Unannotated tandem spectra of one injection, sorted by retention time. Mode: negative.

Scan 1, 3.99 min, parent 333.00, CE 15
Mass | Abund
:-: | :-:
96.942 | 62
138.923 | 48
142.915 | 45
146.970 | 100
152.928 | 91
158.979 | 57
170.936 | 69
170.939 | 48
180.914 | 100
197.901 | 75
198.881 | 88
198.897 | 48
198.930 | 77
208.964 | 82
209.963 | 100
248.904 | 42
264.887 | 46
288.906 | 45

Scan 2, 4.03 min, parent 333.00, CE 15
Mass | Abund
:-: | :-:
110.924 | 23
132.955 | 40
138.922 | 58
148.951 | 66
152.926 | 29
154.910 | 34
162.954 | 23
172.980 | 39
197.903 | 35
198.933 | 100
209.955 | 44
232.941 | 36
233.138 | 31
234.840 | 21
248.905 | 25
258.926 | 23
267.910 | 36
295.948 | 21

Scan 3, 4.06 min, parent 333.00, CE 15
Mass | Abund
:-: | :-:
170.942 | 30
172.890 | 30
180.916 | 96
194.890 | 41
196.886 | 27
197.900 | 25
198.935 | 54
200.929 | 70
209.868 | 25
222.009 | 27
242.954 | 32
243.881 | 40
265.079 | 23
265.892 | 23
274.829 | 100
274.860 | 24
286.958 | 23
292.846 | 42

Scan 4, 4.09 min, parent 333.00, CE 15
Mass | Abund
:-: | :-:
129.005 | 56
132.018 | 100
140.918 | 37
148.953 | 30
162.956 | 74
170.938 | 27
178.908 | 30
180.967 | 24
197.943 | 30
198.938 | 74
208.964 | 71
230.947 | 72
231.141 | 48
246.873 | 38
268.887 | 36
268.916 | 32
274.835 | 43
274.846 | 26

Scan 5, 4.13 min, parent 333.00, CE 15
Mass | Abund
:-: | :-:
55.022 | 32
129.005 | 43
138.921 | 39
144.957 | 72
148.953 | 64
152.926 | 100
154.907 | 35
220.867 | 31
230.943 | 37
234.908 | 36
238.911 | 59
245.858 | 45
265.899 | 41
272.782 | 40
274.776 | 36
287.998 | 40
290.848 | 39
293.269 | 53

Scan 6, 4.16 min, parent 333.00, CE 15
Mass | Abund
:-: | :-:
61.987 | 32
76.964 | 25
126.881 | 40
138.926 | 29
152.926 | 68
162.959 | 28
174.938 | 56
180.970 | 64
198.931 | 100
200.931 | 23
208.911 | 21
220.870 | 41
240.909 | 25
250.887 | 38
268.919 | 21
274.828 | 42
274.841 | 21
296.938 | 25

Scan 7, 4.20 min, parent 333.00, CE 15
Mass | Abund
:-: | :-:
136.940 | 57
148.948 | 52
162.955 | 49
170.935 | 39
174.879 | 48
180.919 | 72
198.932 | 100
198.937 | 50
198.953 | 78
208.963 | 86
225.951 | 46
227.851 | 50
237.921 | 38
248.849 | 44
268.884 | 40
272.877 | 57
286.969 | 70
287.962 | 44

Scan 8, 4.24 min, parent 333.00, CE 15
Mass | Abund
:-: | :-:
105.962 | 30
140.924 | 30
152.923 | 45
157.001 | 54
160.029 | 63
180.965 | 50
190.961 | 30
192.918 | 40
198.928 | 34
198.934 | 70
220.917 | 34
221.914 | 36
222.928 | 56
248.892 | 52
266.909 | 100
270.826 | 35
297.102 | 100
316.825 | 40

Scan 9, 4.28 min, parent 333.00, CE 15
Mass | Abund
:-: | :-:
97.959 | 22
106.958 | 24
144.946 | 100
152.926 | 55
152.969 | 30
154.902 | 31
164.935 | 29
170.936 | 48
180.968 | 23
189.889 | 36
196.906 | 27
198.936 | 55
214.860 | 32
230.946 | 31
248.903 | 25
266.910 | 31
270.808 | 31
286.961 | 34

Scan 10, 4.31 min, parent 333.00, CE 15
Mass | Abund
:-: | :-:
136.932 | 25
148.948 | 45
154.906 | 31
157.001 | 34
162.956 | 36
164.896 | 20
198.930 | 100
200.885 | 25
226.828 | 27
239.916 | 29
264.876 | 28
265.880 | 25
268.888 | 37
274.773 | 21
274.833 | 51
288.835 | 39
316.851 | 30
316.901 | 23

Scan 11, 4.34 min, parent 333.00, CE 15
Mass | Abund
:-: | :-:
104.960 | 100
116.930 | 49
150.946 | 56
152.928 | 50
154.948 | 41
161.877 | 38
170.940 | 64
171.891 | 42
174.900 | 37
174.954 | 42
207.230 | 59
228.873 | 51
236.899 | 40
243.885 | 63
256.101 | 37
260.871 | 44
268.890 | 55
286.961 | 46

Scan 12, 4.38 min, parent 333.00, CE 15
Mass | Abund
:-: | :-:
110.926 | 55
114.012 | 80
130.984 | 56
133.008 | 84
134.917 | 78
138.922 | 65
152.928 | 60
180.968 | 100
187.040 | 62
193.944 | 60
197.908 | 95
198.936 | 71
210.960 | 80
238.913 | 78
243.886 | 57
286.940 | 56
287.814 | 56
288.829 | 56

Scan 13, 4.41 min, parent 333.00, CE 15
Mass | Abund
:-: | :-:
134.915 | 35
155.978 | 27
170.939 | 100
175.882 | 47
181.898 | 30
190.856 | 31
190.950 | 59
196.897 | 30
198.931 | 48
217.009 | 28
222.913 | 40
225.865 | 50
231.948 | 39
242.832 | 32
242.969 | 32
264.928 | 28
268.908 | 25
288.913 | 55

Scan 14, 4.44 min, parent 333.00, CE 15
Mass | Abund
:-: | :-:
152.918 | 28
152.928 | 100
154.896 | 29
154.900 | 19
154.924 | 30
157.887 | 28
161.936 | 25
170.942 | 24
198.932 | 35
200.887 | 20
200.932 | 22
220.897 | 30
228.878 | 37
231.838 | 27
256.909 | 27
268.886 | 19
290.764 | 19
295.948 | 35

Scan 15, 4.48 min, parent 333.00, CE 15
Mass | Abund
:-: | :-:
135.032 | 41
135.973 | 39
149.948 | 77
150.948 | 42
152.925 | 100
152.931 | 37
154.926 | 33
198.935 | 64
200.929 | 94
210.132 | 31
214.072 | 35
238.925 | 41
257.822 | 62
258.880 | 33
260.875 | 67
266.908 | 38
279.056 | 49
294.217 | 35

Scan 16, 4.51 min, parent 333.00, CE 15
Mass | Abund
:-: | :-:
110.924 | 62
138.930 | 58
140.917 | 62
141.871 | 58
151.950 | 53
152.928 | 68
153.928 | 68
181.903 | 45
196.867 | 58
198.884 | 55
234.837 | 65
243.880 | 100
248.898 | 50
250.929 | 48
262.908 | 48
266.909 | 83
268.881 | 73
274.867 | 67

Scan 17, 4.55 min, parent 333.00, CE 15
Mass | Abund
:-: | :-:
120.955 | 92
136.942 | 57
146.983 | 51
180.923 | 74
209.962 | 74
217.908 | 46
222.911 | 71
225.871 | 53
238.883 | 47
243.877 | 65
254.858 | 60
265.060 | 96
266.908 | 100
267.910 | 54
268.886 | 69
274.830 | 97
286.958 | 62
316.844 | 76

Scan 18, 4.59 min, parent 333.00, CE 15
Mass | Abund
:-: | :-:
130.974 | 53
134.919 | 54
148.950 | 49
154.908 | 54
170.937 | 44
172.979 | 55
180.966 | 62
198.933 | 100
199.945 | 43
220.904 | 43
220.944 | 59
256.880 | 95
258.890 | 55
259.057 | 54
266.925 | 64
274.832 | 45
274.881 | 43
282.898 | 70

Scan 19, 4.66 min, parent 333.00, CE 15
Mass | Abund
:-: | :-:
146.986 | 48
152.929 | 79
170.937 | 47
176.909 | 52
180.966 | 62
184.879 | 81
194.974 | 74
195.907 | 53
198.932 | 49
198.936 | 96
208.956 | 100
230.966 | 57
240.927 | 55
241.905 | 60
243.881 | 97
248.931 | 62
278.937 | 62
298.833 | 60

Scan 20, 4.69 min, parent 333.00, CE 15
Mass | Abund
:-: | :-:
103.923 | 56
112.926 | 44
132.972 | 47
134.895 | 49
154.903 | 50
154.926 | 77
171.942 | 59
181.899 | 100
188.865 | 69
195.808 | 69
210.909 | 44
220.893 | 43
220.916 | 54
230.949 | 52
231.974 | 63
256.858 | 47
261.889 | 39
266.829 | 53

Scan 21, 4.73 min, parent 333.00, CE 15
Mass | Abund
:-: | :-:
113.010 | 26
122.951 | 28
151.950 | 84
152.927 | 92
154.898 | 29
158.000 | 28
158.977 | 28
163.962 | 27
170.939 | 47
172.937 | 70
198.928 | 49
198.935 | 100
200.931 | 51
228.929 | 54
244.888 | 42
261.042 | 31
268.910 | 29
301.027 | 48

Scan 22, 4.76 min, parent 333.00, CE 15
Mass | Abund
:-: | :-:
162.950 | 41
162.957 | 54
163.050 | 51
170.938 | 100
176.899 | 34
177.914 | 46
180.965 | 51
181.894 | 39
181.913 | 52
197.915 | 34
198.933 | 63
200.932 | 36
222.918 | 42
238.878 | 35
240.848 | 36
248.896 | 37
266.913 | 52
285.856 | 35

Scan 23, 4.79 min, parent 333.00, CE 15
Mass | Abund
:-: | :-:
139.935 | 39
140.922 | 100
152.896 | 39
154.897 | 31
170.936 | 49
176.913 | 30
180.967 | 76
194.925 | 59
198.933 | 78
201.925 | 27
230.943 | 28
236.972 | 25
248.901 | 51
250.898 | 32
252.830 | 25
253.850 | 42
276.828 | 48
306.841 | 26

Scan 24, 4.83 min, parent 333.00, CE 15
Mass | Abund
:-: | :-:
148.952 | 47
152.926 | 100
154.908 | 71
154.922 | 92
162.961 | 58
163.956 | 72
170.936 | 68
180.913 | 66
180.923 | 59
181.924 | 49
186.911 | 42
205.979 | 41
206.887 | 43
248.873 | 77
252.940 | 49
266.906 | 59
286.879 | 59
304.887 | 51

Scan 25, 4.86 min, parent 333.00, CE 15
Mass | Abund
:-: | :-:
136.933 | 49
141.019 | 45
150.914 | 28
152.926 | 100
153.928 | 26
154.898 | 32
162.947 | 31
164.953 | 66
198.929 | 48
202.919 | 33
222.915 | 36
256.959 | 32
266.912 | 34
267.804 | 34
272.812 | 42
275.802 | 38
275.853 | 26
286.950 | 29

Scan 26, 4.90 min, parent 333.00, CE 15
Mass | Abund
:-: | :-:
92.930 | 37
101.957 | 42
104.967 | 36
136.942 | 67
140.925 | 42
152.910 | 35
170.936 | 44
172.933 | 33
176.915 | 33
177.861 | 41
198.934 | 74
200.930 | 40
243.886 | 37
244.879 | 40
257.115 | 34
261.890 | 69
264.871 | 33
286.959 | 100

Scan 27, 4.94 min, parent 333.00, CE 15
Mass | Abund
:-: | :-:
72.886 | 79
122.952 | 40
152.927 | 86
154.925 | 87
170.936 | 39
170.940 | 59
180.914 | 71
198.925 | 44
198.937 | 100
204.839 | 34
208.956 | 46
208.961 | 44
220.938 | 31
234.988 | 34
243.881 | 49
260.873 | 38
274.838 | 34
316.834 | 34

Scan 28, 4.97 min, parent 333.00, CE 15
Mass | Abund
:-: | :-:
106.958 | 39
139.038 | 48
149.009 | 44
152.929 | 49
180.970 | 97
181.901 | 49
192.910 | 67
198.933 | 100
220.913 | 57
229.928 | 74
230.944 | 46
242.851 | 54
248.899 | 56
264.925 | 43
274.778 | 85
274.834 | 49
286.813 | 49
289.900 | 48

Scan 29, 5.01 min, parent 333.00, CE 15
Mass | Abund
:-: | :-:
132.956 | 73
150.950 | 80
152.929 | 55
154.909 | 57
156.071 | 52
173.979 | 68
180.924 | 53
197.907 | 70
198.934 | 100
199.931 | 76
200.931 | 73
208.964 | 98
263.934 | 55
264.908 | 59
265.830 | 76
266.903 | 95
266.925 | 73
306.851 | 47

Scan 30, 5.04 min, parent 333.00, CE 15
Mass | Abund
:-: | :-:
96.928 | 25
152.927 | 74
156.890 | 35
160.969 | 33
170.936 | 100
172.947 | 29
174.974 | 26
180.914 | 67
181.892 | 21
197.040 | 22
198.933 | 46
199.932 | 30
208.955 | 23
214.891 | 27
230.945 | 58
266.902 | 24
290.877 | 38
314.840 | 29

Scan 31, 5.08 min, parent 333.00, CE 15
Mass | Abund
:-: | :-:
104.926 | 23
129.003 | 26
136.923 | 26
152.929 | 66
162.958 | 20
170.940 | 27
180.913 | 41
180.922 | 38
198.933 | 100
212.945 | 26
220.909 | 23
220.919 | 28
238.917 | 32
248.913 | 21
251.058 | 25
277.908 | 20
288.965 | 21
317.761 | 21

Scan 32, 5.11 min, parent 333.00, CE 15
Mass | Abund
:-: | :-:
104.930 | 41
137.872 | 46
152.928 | 56
154.923 | 49
160.886 | 40
170.932 | 44
170.938 | 75
176.870 | 47
180.921 | 100
198.933 | 63
200.931 | 47
204.138 | 54
208.957 | 93
236.972 | 73
243.882 | 50
247.823 | 44
266.887 | 41
266.906 | 56

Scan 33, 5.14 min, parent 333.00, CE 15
Mass | Abund
:-: | :-:
113.008 | 46
134.917 | 100
140.918 | 76
154.927 | 67
162.955 | 59
170.940 | 46
172.884 | 38
187.003 | 67
206.908 | 71
220.958 | 49
224.945 | 47
225.875 | 90
256.837 | 40
265.824 | 50
265.907 | 49
266.980 | 42
268.869 | 60
276.950 | 67

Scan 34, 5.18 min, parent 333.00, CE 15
Mass | Abund
:-: | :-:
112.925 | 53
128.035 | 34
135.955 | 44
146.936 | 61
152.917 | 44
152.925 | 49
152.932 | 95
170.943 | 57
178.944 | 44
190.876 | 100
198.935 | 45
199.933 | 44
200.931 | 62
201.884 | 38
210.921 | 90
243.878 | 86
245.894 | 35
274.844 | 40

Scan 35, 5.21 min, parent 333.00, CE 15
Mass | Abund
:-: | :-:
129.007 | 24
147.965 | 26
150.946 | 28
152.929 | 45
154.905 | 39
156.999 | 37
197.906 | 25
198.938 | 38
200.930 | 100
205.907 | 38
206.881 | 27
208.961 | 61
224.898 | 27
238.915 | 38
265.875 | 47
275.851 | 30
314.839 | 34
317.906 | 28

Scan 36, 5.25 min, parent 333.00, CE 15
Mass | Abund
:-: | :-:
88.989 | 22
103.918 | 26
128.899 | 19
138.928 | 25
152.928 | 37
162.961 | 22
170.940 | 32
196.942 | 24
198.934 | 100
200.930 | 27
206.030 | 27
208.968 | 27
220.912 | 37
224.845 | 27
225.867 | 20
244.825 | 22
266.907 | 23
274.831 | 19

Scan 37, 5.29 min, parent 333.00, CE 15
Mass | Abund
:-: | :-:
144.873 | 30
152.976 | 61
156.998 | 100
162.957 | 51
163.952 | 40
170.938 | 59
180.918 | 44
194.937 | 50
198.928 | 49
198.934 | 37
200.879 | 40
208.959 | 58
223.923 | 33
243.880 | 51
267.923 | 56
273.840 | 43
274.816 | 43
286.802 | 37

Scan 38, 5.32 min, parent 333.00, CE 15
Mass | Abund
:-: | :-:
138.940 | 69
152.926 | 100
162.956 | 32
172.934 | 35
180.967 | 100
195.010 | 63
198.932 | 43
200.966 | 39
207.974 | 38
208.964 | 62
220.899 | 61
225.874 | 44
263.946 | 39
264.932 | 47
266.907 | 44
274.829 | 35
276.835 | 33
288.845 | 41

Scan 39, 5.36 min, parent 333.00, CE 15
Mass | Abund
:-: | :-:
152.893 | 52
152.929 | 46
152.936 | 58
157.906 | 34
180.890 | 28
180.965 | 44
183.965 | 46
190.954 | 28
198.929 | 49
198.933 | 100
199.934 | 41
209.963 | 26
258.880 | 28
266.907 | 31
269.025 | 49
274.809 | 32
274.845 | 36
276.958 | 30

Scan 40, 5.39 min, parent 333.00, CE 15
Mass | Abund
:-: | :-:
114.990 | 39
122.895 | 48
143.120 | 34
144.948 | 41
152.904 | 33
169.884 | 38
180.966 | 99
198.939 | 50
202.947 | 43
208.962 | 32
210.967 | 44
230.982 | 41
240.933 | 100
241.887 | 45
258.964 | 32
265.051 | 38
266.907 | 41
274.892 | 44

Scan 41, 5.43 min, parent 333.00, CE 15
Mass | Abund
:-: | :-:
69.035 | 22
100.926 | 30
136.042 | 20
138.922 | 24
141.868 | 21
154.898 | 26
186.873 | 17
198.934 | 100
199.935 | 69
203.957 | 22
208.962 | 18
212.248 | 20
224.949 | 18
238.811 | 55
245.894 | 32
274.822 | 18
287.828 | 17
299.009 | 22

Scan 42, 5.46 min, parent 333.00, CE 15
Mass | Abund
:-: | :-:
104.959 | 33
118.965 | 31
138.918 | 28
147.044 | 38
148.867 | 28
152.927 | 33
157.002 | 35
163.891 | 53
164.954 | 33
170.939 | 54
189.939 | 33
191.183 | 32
198.931 | 100
208.962 | 29
210.965 | 72
244.968 | 30
247.847 | 46
270.776 | 30

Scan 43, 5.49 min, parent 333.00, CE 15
Mass | Abund
:-: | :-:
138.926 | 28
152.927 | 47
154.894 | 94
160.933 | 30
180.965 | 95
198.936 | 59
199.870 | 30
212.915 | 29
220.903 | 100
228.845 | 32
236.068 | 44
258.845 | 40
259.878 | 53
264.855 | 28
265.047 | 39
286.814 | 40
288.984 | 38
318.884 | 33

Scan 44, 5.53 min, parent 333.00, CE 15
Mass | Abund
:-: | :-:
112.904 | 34
118.964 | 41
138.923 | 56
148.948 | 36
152.903 | 32
152.926 | 42
154.925 | 78
162.953 | 38
180.914 | 58
198.930 | 100
200.885 | 69
210.920 | 39
227.238 | 36
240.930 | 34
268.901 | 37
274.831 | 53
276.723 | 38
288.994 | 56

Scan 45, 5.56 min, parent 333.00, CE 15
Mass | Abund
:-: | :-:
76.973 | 10
132.980 | 10
134.918 | 16
150.947 | 22
152.926 | 10
153.925 | 10
170.940 | 19
180.923 | 16
190.956 | 17
193.936 | 13
198.933 | 100
210.912 | 12
230.841 | 16
230.931 | 12
241.906 | 14
260.872 | 10
261.832 | 12
316.889 | 13

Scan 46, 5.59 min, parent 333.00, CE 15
Mass | Abund
:-: | :-:
134.920 | 94
134.960 | 37
152.894 | 58
152.926 | 49
162.954 | 37
172.935 | 63
187.957 | 49
197.957 | 49
198.931 | 54
199.935 | 71
218.986 | 40
238.919 | 61
263.938 | 55
266.910 | 100
270.824 | 67
288.813 | 47
292.851 | 38
314.873 | 38

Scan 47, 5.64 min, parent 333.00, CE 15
Mass | Abund
:-: | :-:
94.957 | 37
129.004 | 52
138.920 | 68
142.923 | 54
148.950 | 41
152.931 | 93
157.000 | 43
176.919 | 100
178.902 | 40
190.852 | 62
198.933 | 78
200.876 | 53
200.931 | 55
216.969 | 47
221.826 | 54
222.899 | 42
266.908 | 38
314.814 | 42

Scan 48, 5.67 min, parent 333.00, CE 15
Mass | Abund
:-: | :-:
93.963 | 45
127.027 | 44
130.895 | 38
130.985 | 51
134.916 | 31
140.923 | 35
152.919 | 32
152.925 | 34
154.902 | 100
170.938 | 78
178.932 | 43
220.952 | 38
238.921 | 57
242.899 | 38
243.884 | 91
244.875 | 35
252.865 | 38
265.063 | 36

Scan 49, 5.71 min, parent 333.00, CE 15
Mass | Abund
:-: | :-:
134.917 | 43
138.921 | 42
140.918 | 46
147.892 | 51
152.926 | 58
154.899 | 66
154.907 | 39
162.956 | 90
170.941 | 79
171.936 | 41
179.929 | 43
198.937 | 71
200.999 | 40
254.847 | 100
274.782 | 57
279.248 | 46
288.957 | 38
306.890 | 42

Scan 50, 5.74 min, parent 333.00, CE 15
Mass | Abund
:-: | :-:
140.921 | 40
145.955 | 26
146.986 | 24
149.950 | 36
156.902 | 24
164.929 | 31
179.897 | 27
188.991 | 48
190.956 | 24
198.934 | 100
208.958 | 24
218.885 | 32
240.889 | 25
249.899 | 30
266.913 | 25
284.917 | 26
314.855 | 26
316.851 | 29

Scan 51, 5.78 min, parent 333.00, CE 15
Mass | Abund
:-: | :-:
138.920 | 54
140.919 | 27
152.928 | 26
170.938 | 70
170.994 | 24
180.921 | 41
196.893 | 37
197.874 | 39
198.935 | 30
208.956 | 48
210.972 | 27
215.818 | 25
247.853 | 34
259.924 | 31
266.906 | 100
274.826 | 36
286.960 | 53
292.986 | 31

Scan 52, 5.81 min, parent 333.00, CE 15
Mass | Abund
:-: | :-:
104.963 | 30
130.971 | 46
152.926 | 48
153.925 | 44
159.973 | 34
160.917 | 22
163.886 | 23
163.956 | 28
180.964 | 24
198.932 | 100
214.860 | 24
223.873 | 29
225.873 | 30
250.898 | 35
266.909 | 32
288.952 | 49
290.844 | 27
312.109 | 32

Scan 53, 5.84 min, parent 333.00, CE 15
Mass | Abund
:-: | :-:
104.961 | 68
141.867 | 34
170.936 | 43
180.967 | 30
183.907 | 36
197.906 | 30
198.933 | 100
200.930 | 21
204.906 | 43
208.960 | 24
220.913 | 22
225.866 | 21
225.878 | 44
238.887 | 57
246.850 | 23
261.143 | 21
263.977 | 27
288.957 | 22

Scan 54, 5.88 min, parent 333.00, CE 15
Mass | Abund
:-: | :-:
148.952 | 62
148.972 | 74
152.922 | 100
158.909 | 73
162.030 | 50
180.916 | 77
183.175 | 64
196.886 | 58
198.932 | 94
198.939 | 84
204.911 | 92
208.956 | 69
209.873 | 64
223.924 | 53
228.925 | 74
243.880 | 49
289.829 | 52
306.913 | 100

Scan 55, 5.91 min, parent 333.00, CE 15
Mass | Abund
:-: | :-:
120.954 | 33
140.918 | 44
150.971 | 34
152.926 | 100
156.974 | 41
162.952 | 39
180.921 | 40
180.967 | 58
196.871 | 30
199.933 | 53
209.072 | 35
218.863 | 32
221.907 | 35
225.876 | 56
248.876 | 30
261.847 | 31
269.852 | 32
308.839 | 32

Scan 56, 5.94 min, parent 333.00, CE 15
Mass | Abund
:-: | :-:
106.956 | 39
146.061 | 47
146.973 | 67
152.929 | 100
170.940 | 50
180.913 | 57
194.029 | 50
208.873 | 41
208.961 | 43
220.946 | 62
221.904 | 52
222.916 | 43
242.925 | 36
243.884 | 54
256.911 | 51
264.851 | 36
266.906 | 71
277.945 | 64

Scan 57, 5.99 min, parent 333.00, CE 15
Mass | Abund
:-: | :-:
78.960 | 50
104.960 | 55
112.987 | 57
122.954 | 40
134.918 | 45
150.948 | 41
154.898 | 53
163.876 | 52
171.941 | 55
193.935 | 44
198.931 | 100
200.885 | 43
200.940 | 47
249.884 | 43
253.885 | 51
266.908 | 49
286.953 | 45
289.886 | 40

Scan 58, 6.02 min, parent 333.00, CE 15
Mass | Abund
:-: | :-:
78.959 | 40
118.964 | 43
122.951 | 66
123.903 | 41
132.951 | 48
132.979 | 66
152.912 | 40
152.929 | 52
161.948 | 41
180.969 | 80
197.904 | 39
198.931 | 100
223.922 | 47
230.946 | 41
274.823 | 41
288.911 | 62
289.885 | 65
301.031 | 49

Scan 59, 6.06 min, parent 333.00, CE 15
Mass | Abund
:-: | :-:
120.956 | 40
140.919 | 29
162.952 | 32
172.939 | 39
175.996 | 33
198.935 | 100
199.934 | 35
200.880 | 50
200.931 | 99
206.875 | 51
209.967 | 37
220.842 | 38
232.907 | 37
238.924 | 30
239.875 | 50
250.900 | 58
260.876 | 65
271.016 | 36

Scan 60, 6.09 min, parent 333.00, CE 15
Mass | Abund
:-: | :-:
121.955 | 31
122.952 | 29
136.951 | 24
156.998 | 28
162.955 | 31
163.955 | 24
198.932 | 100
200.928 | 61
200.968 | 40
220.902 | 50
221.885 | 27
225.874 | 26
227.849 | 29
248.890 | 23
256.845 | 41
263.036 | 23
266.905 | 65
268.871 | 29

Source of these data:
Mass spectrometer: Waters SYNAPT G2-S
